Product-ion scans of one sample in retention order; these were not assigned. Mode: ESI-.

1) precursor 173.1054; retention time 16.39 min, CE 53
peak_mz & RA \\
55.9315 & 11 \\
82.8905 & 12 \\
131.0840 & 100 \\
154.9486 & 43 \\

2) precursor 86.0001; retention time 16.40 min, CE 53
peak_mz & RA \\
52.1819 & 27 \\
64.1073 & 33 \\
70.0632 & 27 \\
86.0003 & 100 \\

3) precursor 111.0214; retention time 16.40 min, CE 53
peak_mz & RA \\
51.1899 & 80 \\
57.4804 & 81 \\
60.6770 & 89 \\
62.0050 & 88 \\
68.0069 & 91 \\
90.3932 & 100 \\

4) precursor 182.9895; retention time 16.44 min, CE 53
peak_mz & RA \\
68.9958 & 100 \\
112.9869 & 26 \\

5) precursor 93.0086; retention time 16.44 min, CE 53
peak_mz & RA \\
66.9773 & 91 \\
74.0876 & 100 \\
88.8509 & 86 \\

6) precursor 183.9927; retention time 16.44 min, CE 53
peak_mz & RA \\
53.8942 & 10 \\
55.9012 & 10 \\
62.9569 & 10 \\
63.8948 & 10 \\
68.9958 & 100 \\
69.9993 & 56 \\
91.9919 & 24 \\
113.9902 & 15 \\
148.1447 & 12 \\
149.0048 & 10 \\

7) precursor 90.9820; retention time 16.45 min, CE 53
peak_mz & RA \\
53.5446 & 100 \\
54.9789 & 91 \\
75.2189 & 96 \\

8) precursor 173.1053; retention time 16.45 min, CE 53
peak_mz & RA \\
61.9884 & 100 \\
91.9922 & 35 \\
121.0932 & 29 \\
131.0841 & 33 \\
132.0874 & 65 \\

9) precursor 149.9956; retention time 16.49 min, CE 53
peak_mz & RA \\
50.9590 & 59 \\
51.9968 & 69 \\
73.0449 & 68 \\
91.9902 & 100 \\
128.9620 & 79 \\

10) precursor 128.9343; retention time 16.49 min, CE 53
peak_mz & RA \\
52.0905 & 25 \\
64.9990 & 23 \\
82.4596 & 26 \\
84.9437 & 100 \\
85.2303 & 28 \\
112.0329 & 28 \\

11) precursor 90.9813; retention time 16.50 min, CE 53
peak_mz & RA \\
51.0815 & 74 \\
54.9539 & 81 \\
55.9177 & 73 \\
59.0409 & 100 \\
61.0894 & 76 \\
69.9362 & 86 \\
73.9450 & 88 \\
83.0238 & 88 \\
84.1204 & 86 \\
86.0660 & 81 \\

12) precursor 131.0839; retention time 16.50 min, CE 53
peak_mz & RA \\
63.3235 & 69 \\
73.6072 & 65 \\
75.9312 & 60 \\
91.9905 & 100 \\

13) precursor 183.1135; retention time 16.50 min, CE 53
peak_mz & RA \\
68.9958 & 100 \\
112.9871 & 25 \\

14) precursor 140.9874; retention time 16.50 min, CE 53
peak_mz & RA \\
50.4704 & 50 \\
55.0559 & 47 \\
55.4506 & 41 \\
56.8162 & 40 \\
71.2352 & 56 \\
91.9924 & 100 \\
111.5561 & 59 \\
126.2400 & 52 \\

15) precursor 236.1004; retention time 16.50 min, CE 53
peak_mz & RA \\
61.9883 & 100 \\
91.9899 & 27 \\
91.9952 & 11 \\
158.0488 & 7 \\
212.1192 & 7 \\

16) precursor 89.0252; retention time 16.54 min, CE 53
peak_mz & RA \\
57.7843 & 2 \\
65.0966 & 2 \\
71.0890 & 2 \\
89.0252 & 100 \\

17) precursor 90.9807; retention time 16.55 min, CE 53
peak_mz & RA \\
52.1151 & 100 \\
52.2834 & 99 \\

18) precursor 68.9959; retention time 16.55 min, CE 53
peak_mz & RA \\
53.0272 & 100 \\
53.7030 & 86 \\
57.7530 & 91 \\
58.5213 & 83 \\

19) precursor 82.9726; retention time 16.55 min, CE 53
peak_mz & RA \\
64.9881 & 79 \\
73.9266 & 100 \\

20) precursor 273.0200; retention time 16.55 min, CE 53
peak_mz & RA \\
56.7212 & 28 \\
68.9959 & 87 \\
84.6394 & 29 \\
91.9895 & 100 \\
101.3719 & 32 \\
103.8026 & 30 \\

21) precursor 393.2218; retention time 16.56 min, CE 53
peak_mz & RA \\
54.8917 & 32 \\
91.9893 & 56 \\
131.0839 & 100 \\
150.8612 & 40 \\
316.9529 & 42 \\
348.8267 & 47 \\
355.2733 & 38 \\

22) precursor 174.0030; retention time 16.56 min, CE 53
peak_mz & RA \\
61.9883 & 100 \\
91.9930 & 15 \\
131.0842 & 15 \\
132.0880 & 43 \\

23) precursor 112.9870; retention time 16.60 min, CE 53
peak_mz & RA \\
68.9958 & 100 \\
112.9869 & 4 \\

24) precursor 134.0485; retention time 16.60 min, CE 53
peak_mz & RA \\
54.0397 & 10 \\
68.0701 & 11 \\
91.9933 & 13 \\
92.0264 & 32 \\
107.0376 & 43 \\
134.0487 & 100 \\

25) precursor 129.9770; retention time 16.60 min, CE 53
peak_mz & RA \\
51.0344 & 5 \\
61.9884 & 100 \\
73.0377 & 5 \\
91.9889 & 6 \\

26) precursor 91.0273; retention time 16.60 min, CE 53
peak_mz & RA \\
51.6303 & 86 \\
55.0698 & 84 \\
68.1160 & 87 \\
73.2977 & 100 \\

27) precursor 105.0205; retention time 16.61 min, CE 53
peak_mz & RA \\
58.7023 & 12 \\
59.0139 & 100 \\
63.1701 & 13 \\
64.2109 & 13 \\
90.6520 & 13 \\
91.9933 & 17 \\
105.0206 & 21 \\

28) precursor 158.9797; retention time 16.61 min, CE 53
peak_mz & RA \\
51.9353 & 69 \\
76.5837 & 83 \\
82.7289 & 89 \\
93.7790 & 89 \\
101.9613 & 75 \\
102.9892 & 100 \\

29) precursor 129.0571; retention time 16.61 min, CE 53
peak_mz & RA \\
52.7947 & 18 \\
53.8180 & 23 \\
57.5868 & 19 \\
59.8196 & 18 \\
66.9202 & 17 \\
74.2542 & 21 \\
76.3968 & 23 \\
84.9440 & 100 \\
88.4523 & 23 \\
108.2006 & 24 \\

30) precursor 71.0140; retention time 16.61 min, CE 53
peak_mz & RA \\
51.2700 & 13 \\
71.0139 & 100 \\

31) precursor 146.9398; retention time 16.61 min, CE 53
peak_mz & RA \\
61.9883 & 100 \\

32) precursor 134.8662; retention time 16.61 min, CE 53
peak_mz & RA \\
56.0876 & 13 \\
65.0145 & 40 \\
89.0251 & 32 \\
91.9908 & 19 \\
92.0262 & 100 \\
93.0091 & 13 \\
134.8666 & 65 \\

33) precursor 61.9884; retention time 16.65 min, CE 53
peak_mz & RA \\
61.9884 & 100 \\

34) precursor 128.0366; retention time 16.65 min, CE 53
peak_mz & RA \\
53.7604 & 7 \\
55.9078 & 6 \\
59.7693 & 7 \\
62.1959 & 6 \\
70.2649 & 8 \\
91.9932 & 7 \\
94.1757 & 7 \\
111.2899 & 7 \\
118.7949 & 8 \\
128.0370 & 100 \\

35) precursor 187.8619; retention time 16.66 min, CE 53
peak_mz & RA \\
61.9884 & 100 \\
91.9880 & 6 \\
141.8693 & 65 \\
159.8801 & 43 \\

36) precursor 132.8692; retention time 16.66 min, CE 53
peak_mz & RA \\
68.9959 & 69 \\
71.0140 & 76 \\
79.1130 & 17 \\
81.0074 & 17 \\
91.9931 & 19 \\
115.0052 & 75 \\
132.8688 & 100 \\

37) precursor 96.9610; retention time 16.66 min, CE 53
peak_mz & RA \\
78.9594 & 43 \\
79.9577 & 39 \\
91.9919 & 9 \\
96.9611 & 100 \\

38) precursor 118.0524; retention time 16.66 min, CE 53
peak_mz & RA \\
74.0253 & 100 \\
84.9117 & 43 \\
108.0717 & 53 \\
118.0528 & 54 \\

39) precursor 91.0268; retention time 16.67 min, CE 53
peak_mz & RA \\
63.7333 & 80 \\
81.7446 & 100 \\
82.0862 & 98 \\
85.3522 & 80 \\
86.7829 & 85 \\

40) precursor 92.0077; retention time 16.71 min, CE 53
peak_mz & RA \\
56.9523 & 87 \\
68.9203 & 100 \\
79.0789 & 87 \\
79.1004 & 80 \\
84.0303 & 92 \\

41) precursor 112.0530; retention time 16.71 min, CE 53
peak_mz & RA \\
59.3839 & 5 \\
65.1419 & 6 \\
72.3587 & 6 \\
78.8480 & 6 \\
79.4383 & 5 \\
91.9881 & 6 \\
91.9934 & 8 \\
112.0532 & 100 \\

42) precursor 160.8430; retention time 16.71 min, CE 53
peak_mz & RA \\
57.8054 & 7 \\
59.9040 & 7 \\
69.6109 & 7 \\
91.9901 & 10 \\
132.6273 & 8 \\
143.4131 & 8 \\
160.8434 & 100 \\

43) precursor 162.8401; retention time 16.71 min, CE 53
peak_mz & RA \\
52.3056 & 9 \\
55.3560 & 8 \\
61.9884 & 22 \\
66.7027 & 8 \\
81.3747 & 9 \\
157.3257 & 10 \\
162.8403 & 100 \\

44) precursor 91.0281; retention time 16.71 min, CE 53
peak_mz & RA \\
55.8820 & 83 \\
56.2985 & 83 \\
64.5503 & 87 \\
76.9333 & 100 \\
77.8844 & 93 \\

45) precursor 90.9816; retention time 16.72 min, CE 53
peak_mz & RA \\
50.6078 & 76 \\
66.0639 & 100 \\

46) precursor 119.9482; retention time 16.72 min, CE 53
peak_mz & RA \\
61.9883 & 100 \\
63.9862 & 9 \\
91.9931 & 9 \\
93.0606 & 9 \\

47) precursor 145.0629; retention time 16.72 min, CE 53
peak_mz & RA \\
60.0718 & 60 \\
63.8841 & 63 \\
80.0598 & 62 \\
91.9929 & 100 \\

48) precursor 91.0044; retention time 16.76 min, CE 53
peak_mz & RA \\
51.7935 & 79 \\
53.4493 & 89 \\
58.0840 & 90 \\
71.5726 & 81 \\
78.3953 & 100 \\
85.0463 & 86 \\
87.4214 & 87 \\

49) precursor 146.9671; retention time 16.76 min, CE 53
peak_mz & RA \\
61.9883 & 100 \\

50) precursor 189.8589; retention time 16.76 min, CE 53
peak_mz & RA \\
61.9883 & 100 \\
108.0956 & 4 \\
123.1264 & 4 \\
141.9071 & 5 \\
143.8666 & 60 \\
161.8772 & 37 \\
189.8601 & 5 \\

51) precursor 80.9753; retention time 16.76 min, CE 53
peak_mz & RA \\
54.0692 & 78 \\
60.3869 & 100 \\
61.7282 & 75 \\
70.8577 & 85 \\

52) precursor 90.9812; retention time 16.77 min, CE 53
peak_mz & RA \\
50.5676 & 94 \\
55.7751 & 100 \\

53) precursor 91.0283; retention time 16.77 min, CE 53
peak_mz & RA \\
54.2610 & 99 \\
58.2135 & 92 \\
74.2275 & 100 \\

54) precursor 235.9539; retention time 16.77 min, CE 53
peak_mz & RA \\
61.9884 & 100 \\
91.9901 & 8 \\
99.7476 & 6 \\
110.6612 & 7 \\
151.6294 & 7 \\
195.0854 & 8 \\

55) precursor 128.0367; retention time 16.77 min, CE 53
peak_mz & RA \\
51.8651 & 24 \\
53.7206 & 23 \\
60.5995 & 29 \\
60.9872 & 25 \\
65.3348 & 26 \\
69.1738 & 25 \\
71.3456 & 26 \\
84.9437 & 100 \\
91.9907 & 29 \\

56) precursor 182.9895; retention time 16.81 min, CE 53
peak_mz & RA \\
68.9959 & 100 \\
112.9871 & 24 \\

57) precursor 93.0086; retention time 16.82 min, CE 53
peak_mz & RA \\
65.0144 & 85 \\
93.0103 & 100 \\

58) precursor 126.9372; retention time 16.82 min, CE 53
peak_mz & RA \\
51.9572 & 13 \\
71.5802 & 13 \\
82.9465 & 100 \\
109.0574 & 16 \\

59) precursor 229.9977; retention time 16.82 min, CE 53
peak_mz & RA \\
68.9958 & 100 \\
69.9993 & 38 \\
112.9870 & 19 \\
113.9903 & 18 \\

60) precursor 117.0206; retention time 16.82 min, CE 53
peak_mz & RA \\
54.9316 & 16 \\
73.0296 & 100 \\
86.0443 & 17 \\
107.0687 & 19 \\

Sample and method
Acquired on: Thermo Q Exactive Orbitrap
Preparation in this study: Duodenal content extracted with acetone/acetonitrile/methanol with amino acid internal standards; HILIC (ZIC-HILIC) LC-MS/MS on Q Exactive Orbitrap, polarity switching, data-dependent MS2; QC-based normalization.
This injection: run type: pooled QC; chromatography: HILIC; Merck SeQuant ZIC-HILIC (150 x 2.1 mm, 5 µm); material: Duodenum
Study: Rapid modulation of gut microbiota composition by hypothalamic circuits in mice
